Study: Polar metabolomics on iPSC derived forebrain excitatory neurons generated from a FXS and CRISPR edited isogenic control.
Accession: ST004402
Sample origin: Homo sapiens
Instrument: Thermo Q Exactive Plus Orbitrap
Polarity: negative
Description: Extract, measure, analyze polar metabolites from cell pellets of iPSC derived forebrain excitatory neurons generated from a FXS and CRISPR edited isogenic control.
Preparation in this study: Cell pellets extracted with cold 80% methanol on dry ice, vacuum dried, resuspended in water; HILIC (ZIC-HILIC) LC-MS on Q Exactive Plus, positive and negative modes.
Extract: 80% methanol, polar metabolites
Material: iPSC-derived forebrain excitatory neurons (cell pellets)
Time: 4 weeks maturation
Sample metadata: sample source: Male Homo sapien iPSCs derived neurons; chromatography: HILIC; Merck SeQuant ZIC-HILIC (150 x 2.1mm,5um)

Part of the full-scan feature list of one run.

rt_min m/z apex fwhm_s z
8.03 242.052 8.4e4 20 -
8.03 140.071 7.2e4 23 -
8.03 293.029 7.0e4 10 -
8.03 378.137 6.4e4 9 1
8.03 174.008 6.3e4 16 -
8.03 132.019 5.2e4 29 -
8.03 412.088 5.0e4 8 -
8.03 117.020 4.9e4 9 -
8.03 207.080 4.7e4 10 -
8.03 300.120 3.9e4 14 -
8.04 306.100 1.5e5 16 -
8.04 535.156 3.2e4 7 -
8.06 129.018 1.8e5 35 -
8.06 174.067 1.0e5 7 -
8.06 281.073 1.0e5 7 1
8.06 89.013 9.7e4 7 -
8.06 238.010 8.7e4 12 -
8.06 159.030 8.0e4 12 -
8.06 169.051 7.7e4 12 -
8.06 158.035 7.3e4 9 -
8.06 146.965 7.0e4 14 -
8.06 142.040 7.0e4 7 -
8.06 199.062 6.8e4 16 -
8.06 155.035 5.7e4 19 -
8.06 148.062 5.7e4 14 -
8.06 218.104 5.6e4 46 -
8.06 177.040 5.5e4 19 -
8.06 182.046 5.4e4 19 -
8.06 227.104 5.3e4 4 -
8.06 158.030 5.2e4 10 -
8.06 176.082 5.1e4 12 -
8.06 185.046 4.9e4 20 -
8.06 295.097 4.7e4 12 1
8.06 305.104 4.6e4 16 -
8.06 215.093 4.4e4 45 -
8.06 220.083 4.2e4 23 -
8.06 117.045 3.8e4 12 -
8.06 297.039 3.7e4 4 -
8.06 222.078 3.6e4 4 -
8.06 90.026 3.5e4 13 -
8.06 190.062 3.4e4 6 -
8.06 158.126 3.3e4 13 -
8.06 252.089 3.1e4 4 -
8.06 292.017 1.4e5 16 -
8.08 118.046 1.5e5 6 -
8.08 460.168 7.8e4 10 1
8.08 329.139 5.8e4 10 -
8.08 187.097 4.3e4 19 -
8.09 412.143 6.4e4 9 1
8.11 139.983 1.0e5 16 -
8.11 310.078 7.9e4 10 -
8.11 143.070 5.9e4 95 -
8.11 197.092 4.4e4 30 -
8.11 115.014 3.9e4 9 -
8.11 76.003 3.8e4 12 -
8.11 254.015 3.6e4 22 -
8.11 375.154 5.0e4 9 -
8.13 188.020 6.7e4 12 -
8.13 163.039 4.0e4 12 -
8.15 318.096 1.7e5 13 1
8.15 271.091 9.9e4 10 1
8.15 215.039 9.7e4 10 -
8.15 197.021 9.3e4 13 -
8.15 292.067 6.2e4 11 -
8.15 424.154 3.9e4 10 -
8.16 387.165 8.8e4 9 1
8.18 310.115 2.1e5 9 1
8.18 242.080 6.5e4 13 -
8.18 341.150 5.3e4 10 1
8.18 90.932 3.7e4 22 -
8.18 226.048 3.4e4 9 -
8.18 349.162 3.1e4 12 -
8.18 256.096 1.2e5 14 1
8.20 179.055 2.4e5 20 -
8.20 239.140 1.4e5 56 -
8.20 152.043 1.0e5 12 -
8.20 307.114 6.3e4 12 -
8.20 283.103 6.1e4 7 -
8.20 221.154 5.2e4 44 -
8.20 162.959 4.3e4 9 -
8.20 472.179 4.1e4 10 1
8.20 250.021 4.0e4 11 -
8.20 293.085 3.7e4 10 -
8.20 139.006 3.5e4 6 -
8.20 267.066 3.2e4 17 -
8.23 113.023 1.9e5 26 -
8.23 172.957 1.4e5 13 -
8.23 71.012 1.2e5 27 -
8.23 366.109 7.7e4 14 -
8.23 310.126 6.5e4 10 -
8.23 154.946 5.2e4 13 -
8.23 190.017 4.6e4 22 -
8.23 83.012 3.4e4 20 -
8.23 215.056 3.2e4 12 -
8.25 286.102 1.5e5 8 1
8.25 152.001 7.5e4 43 -
8.25 143.034 6.6e4 14 -
8.27 125.023 4.9e4 29 -
8.27 320.095 4.4e4 6 -
8.27 76.003 3.8e4 9 -
8.30 202.072 2.6e5 17 1
8.30 346.056 1.2e5 10 1
8.30 219.175 3.2e4 7 -
8.30 466.165 3.8e4 9 -
8.32 95.979 1.3e5 108 -
8.32 265.021 8.4e4 20 -
8.32 203.020 7.9e4 16 -
8.32 147.029 7.2e4 43 -
8.32 140.046 4.2e4 13 -
8.32 168.014 3.7e4 19 -
8.32 201.089 3.3e4 6 -
8.32 137.046 3.2e4 6 -
8.35 131.045 1.4e5 7 -
8.35 335.095 1.3e5 17 -
8.35 319.027 1.2e5 19 1
8.35 356.150 6.8e4 16 -
8.35 84.044 6.8e4 17 -
8.35 329.078 5.8e4 16 -
8.35 123.901 5.3e4 39 -
8.35 185.154 4.8e4 36 -
8.35 77.968 3.5e4 26 -
8.35 433.072 3.4e4 17 -
8.37 173.008 1.7e5 42 -
8.37 115.002 1.3e5 17 -
8.37 208.985 8.9e4 13 -
8.37 218.067 5.7e4 20 -
8.37 231.099 5.0e4 16 -
8.37 643.199 4.0e4 12 -
8.39 101.071 1.7e5 14 -
8.39 135.030 8.0e4 6 -
8.39 79.029 4.8e4 6 -
8.39 106.980 3.5e4 16 -
8.42 142.998 2.7e5 30 -
8.42 146.058 2.4e5 13 -
8.42 481.165 1.6e5 12 1
8.42 176.027 1.1e5 12 -
8.42 459.170 9.8e4 12 -
8.42 174.016 9.7e4 13 -
8.42 319.078 9.6e4 13 1
8.42 163.024 8.1e4 17 -
8.42 72.992 6.9e4 17 -
8.42 271.004 6.6e4 10 -
8.42 201.019 6.6e4 23 -
8.42 830.155 6.2e4 12 -
8.42 337.089 5.2e4 12 -
8.42 460.110 4.4e4 10 -
8.42 314.117 2.0e5 16 1
8.42 649.217 4.2e4 12 1
8.42 627.222 4.1e4 12 1
8.44 291.131 9.4e4 9 -
8.44 79.956 8.9e4 14 -
8.44 296.086 6.9e4 12 -
8.44 475.147 6.9e4 10 1
8.44 145.116 6.4e4 13 -
8.44 99.055 4.3e4 14 -
8.44 185.041 3.8e4 6 -
8.44 185.118 3.5e4 17 -
8.44 168.046 3.4e4 12 -
8.47 145.067 1.7e5 12 -
8.49 147.067 1.5e5 12 -
8.49 253.056 4.8e4 10 -
8.51 145.069 4.5e4 6 -
8.54 299.097 2.6e5 10 1
8.54 113.034 2.5e5 19 -
8.54 207.036 1.0e5 25 -
8.54 322.113 1.0e5 23 -
8.54 74.992 9.3e4 42 -
8.54 176.046 5.3e4 7 -
8.54 124.039 4.8e4 50 -
8.54 117.055 4.6e4 27 -
8.54 201.089 3.9e4 7 -
8.56 497.183 3.5e4 14 1
8.57 509.161 3.2e4 12 1
8.59 144.066 1.8e5 14 -
8.59 170.045 1.4e5 16 -
8.59 503.162 5.4e4 9 1
8.59 286.102 4.0e4 9 -
8.59 285.082 3.4e4 9 -
8.59 470.152 3.3e4 13 1
8.59 496.179 1.7e5 12 -
8.59 273.008 3.8e4 10 -
8.61 377.086 2.8e5 14 1
8.61 155.065 1.3e5 35 -
8.61 239.105 8.6e4 15 -
8.61 226.073 7.6e4 15 -
8.61 363.091 6.2e4 10 1
8.61 153.027 4.3e4 10 -
8.61 216.023 3.8e4 12 -
8.61 212.067 3.8e4 14 -
8.61 227.068 3.6e4 12 -
8.61 90.932 3.6e4 23 -
8.61 238.085 3.4e4 14 -
8.61 123.038 3.4e4 6 -
8.61 77.968 3.1e4 13 -
8.63 154.946 7.7e4 12 -
8.63 156.942 4.0e4 7 -
8.63 222.078 3.6e4 19 -
8.63 115.050 3.4e4 12 -
8.63 460.170 3.3e4 22 -
8.66 172.957 2.0e5 12 -
8.66 116.927 1.0e5 37 -
8.66 211.073 9.9e4 17 -
8.66 199.062 9.7e4 22 -
8.66 229.084 8.4e4 15 -
8.66 258.071 5.9e4 6 -
8.66 218.104 5.7e4 13 -
8.66 227.105 5.6e4 10 -
8.66 115.029 5.5e4 19 -
8.66 162.959 5.4e4 10 -
8.66 108.032 4.8e4 14 -
8.66 259.013 4.6e4 13 -
8.66 94.037 4.4e4 36 -
8.66 215.093 4.2e4 20 -
8.66 164.065 4.2e4 12 -
8.66 160.070 4.1e4 12 -
8.66 155.045 3.8e4 12 -
8.66 192.077 3.7e4 9 -
8.66 181.051 3.6e4 7 -
8.66 258.100 3.6e4 12 -
8.66 240.871 3.5e4 9 -
8.66 217.084 3.3e4 6 -
8.66 446.152 1.6e5 7 1
8.66 272.087 9.8e4 8 1
8.68 93.008 2.2e5 10 -
8.68 201.078 1.7e5 14 -
8.68 212.094 1.3e5 19 -
8.68 117.020 1.3e5 13 -
8.68 196.062 1.2e5 19 -
8.68 156.056 1.1e5 19 -
8.68 155.035 1.0e5 22 -
8.68 158.071 9.1e4 16 -
8.68 178.061 8.8e4 12 -
8.68 89.013 8.6e4 19 -
8.68 135.067 8.1e4 19 -
8.68 172.051 8.1e4 13 -
8.68 193.072 7.9e4 23 -
8.68 169.051 7.6e4 27 -
8.68 188.093 7.1e4 17 -
8.68 278.001 6.6e4 6 -
8.68 158.054 5.9e4 16 -
8.68 194.905 5.9e4 12 -
8.68 212.057 5.8e4 12 -
8.68 149.035 5.5e4 12 -
8.68 190.061 5.1e4 20 -
8.68 187.073 5.0e4 19 -
8.68 261.073 4.9e4 12 -
8.68 197.083 4.9e4 12 -
8.68 201.089 4.7e4 7 -
8.68 281.087 4.4e4 6 -
8.68 126.018 4.2e4 19 -
8.68 146.965 4.0e4 10 -
8.68 110.071 4.0e4 33 -
8.68 141.020 3.9e4 9 -
8.68 188.082 3.9e4 7 -
8.68 135.038 3.8e4 7 -
8.68 256.084 3.6e4 12 -
8.68 149.082 3.5e4 7 -
8.68 72.992 3.4e4 6 -
8.68 141.066 3.4e4 14 -
8.68 204.051 3.4e4 6 -
8.68 224.057 3.4e4 22 -
8.68 122.966 3.2e4 12 -
8.69 237.089 1.0e5 14 -
8.69 243.100 8.4e4 17 -
8.71 231.059 1.7e5 6 1
8.71 200.057 1.4e5 13 -
8.71 200.094 1.2e5 22 -
8.71 488.163 1.1e5 6 1
8.71 199.073 7.9e4 16 -
8.71 100.984 7.6e4 52 -
8.71 242.104 7.2e4 18 -
8.71 182.963 7.1e4 62 -
8.71 93.044 6.3e4 39 -
8.71 144.027 5.6e4 7 -
8.71 98.035 5.2e4 12 -
8.71 153.030 4.6e4 12 -
8.71 207.088 4.5e4 13 -
8.71 219.088 4.3e4 14 -
8.71 189.012 4.2e4 6 -
8.71 158.126 3.7e4 25 -
8.71 328.059 1.9e5 10 -
8.73 133.065 1.2e5 115 -
8.73 185.046 7.0e4 19 -
8.73 84.019 6.6e4 10 -
8.73 217.073 6.4e4 10 -
8.73 231.023 6.4e4 5 -
8.73 208.020 5.6e4 7 -
8.73 178.017 4.7e4 6 -
8.73 295.052 4.6e4 7 -
8.73 227.992 4.5e4 22 -
8.73 259.019 3.9e4 7 -
8.73 167.107 3.4e4 22 -
8.74 497.096 3.6e4 9 -
8.76 135.030 1.1e5 12 -
8.76 273.071 9.9e4 7 1
8.76 167.057 4.7e4 52 -
8.76 273.058 3.8e4 7 1
8.76 216.052 3.1e4 6 -
8.76 359.043 5.6e4 11 1
8.76 353.028 5.0e4 7 -
8.76 266.005 3.5e4 9 -
8.78 210.078 1.9e5 26 -
8.78 337.063 1.5e5 7 1
8.78 131.090 1.2e5 70 -
8.78 331.046 8.2e4 7 -
8.78 246.100 5.2e4 3 -
8.78 387.040 5.0e4 7 1
8.78 271.095 4.8e4 4 -
8.78 121.059 4.7e4 6 -
8.78 226.084 3.7e4 6 -
8.78 240.100 3.6e4 10 -
8.78 268.095 3.6e4 4 -
8.78 252.089 3.5e4 4 -
8.78 294.000 3.5e4 9 -
8.78 273.966 5.0e4 7 -
8.80 365.058 1.5e5 7 1
8.80 343.064 5.6e4 9 -
8.80 381.023 5.1e4 7 -
8.80 371.001 4.0e4 4 -
8.80 337.051 3.7e4 10 1
8.80 349.019 3.6e4 9 -
8.80 503.108 3.3e4 9 -
8.80 315.982 3.2e4 4 -
8.81 365.046 5.1e4 6 1
8.83 174.061 2.4e5 6 -
8.83 174.023 1.5e5 6 -
8.83 174.055 1.4e5 9 -
8.83 147.042 7.0e4 9 -
8.83 383.084 4.7e4 7 -
8.83 415.035 4.4e4 7 1
8.83 267.066 4.1e4 10 -
8.83 393.053 8.0e4 9 1
8.83 411.079 6.6e4 9 1
8.85 187.062 2.8e5 20 -
8.85 133.040 2.8e5 4 -
8.85 190.073 2.5e5 4 -
8.85 160.051 2.5e5 27 -
8.85 119.024 2.2e5 6 -
8.85 184.062 2.2e5 6 -
8.85 213.089 2.2e5 24 -
8.85 214.073 1.9e5 6 -
8.85 228.089 1.8e5 3 -
8.85 135.055 1.8e5 19 -
8.85 183.066 1.7e5 4 -
8.85 96.992 1.6e5 16 -
8.85 143.035 1.5e5 4 -
8.85 255.100 1.4e5 6 -
8.85 159.030 1.2e5 19 -
8.85 205.073 1.1e5 6 -
8.85 230.104 1.0e5 4 -
8.85 241.084 1.0e5 5 -
8.85 226.073 9.9e4 6 -
8.85 253.084 9.6e4 4 -
8.85 251.105 9.5e4 4 -
8.85 240.089 9.1e4 4 -
8.85 232.084 9.0e4 6 -
8.85 224.094 9.0e4 5 -
8.85 242.104 8.4e4 4 -
8.85 230.068 8.1e4 4 -
8.85 242.068 7.6e4 4 -
8.85 223.073 7.6e4 5 -
8.85 278.116 6.4e4 4 -
8.85 282.111 6.2e4 6 -
8.85 221.104 5.4e4 4 -
8.85 239.068 5.4e4 4 -
8.85 226.109 5.3e4 10 -
8.85 244.121 5.3e4 4 -
8.85 264.100 5.2e4 4 -
8.85 294.111 5.1e4 4 -
8.85 246.099 4.9e4 4 -
8.85 253.121 4.9e4 4 -
8.85 227.093 4.8e4 4 -
8.85 227.105 4.7e4 4 -
8.85 285.111 4.7e4 4 -
8.85 227.068 4.5e4 4 -
8.85 271.095 4.5e4 6 -
8.85 270.111 4.1e4 4 -
8.85 279.100 4.1e4 4 -
8.85 281.116 3.8e4 4 -
8.85 273.111 3.7e4 4 -
8.85 568.103 3.6e4 7 1
8.85 226.084 3.5e4 4 -
8.85 234.100 3.4e4 4 -
8.85 254.105 3.3e4 4 -
8.85 229.073 4.0e4 6 -
8.87 94.003 2.6e5 6 -
8.87 86.023 2.4e5 7 -
8.87 138.066 2.3e5 4 -
8.87 304.115 2.1e5 11 1
8.87 117.019 1.9e5 6 -
8.87 108.055 1.9e5 6 -
8.87 134.071 1.8e5 6 -
8.87 225.089 1.7e5 6 -
8.87 100.039 1.5e5 34 -
8.87 120.019 1.2e5 19 -
8.87 116.034 8.9e4 7 -
8.87 349.089 5.5e4 3 -
8.87 231.100 4.2e4 4 -
8.87 256.084 4.1e4 4 -
8.87 253.217 4.0e4 4 -
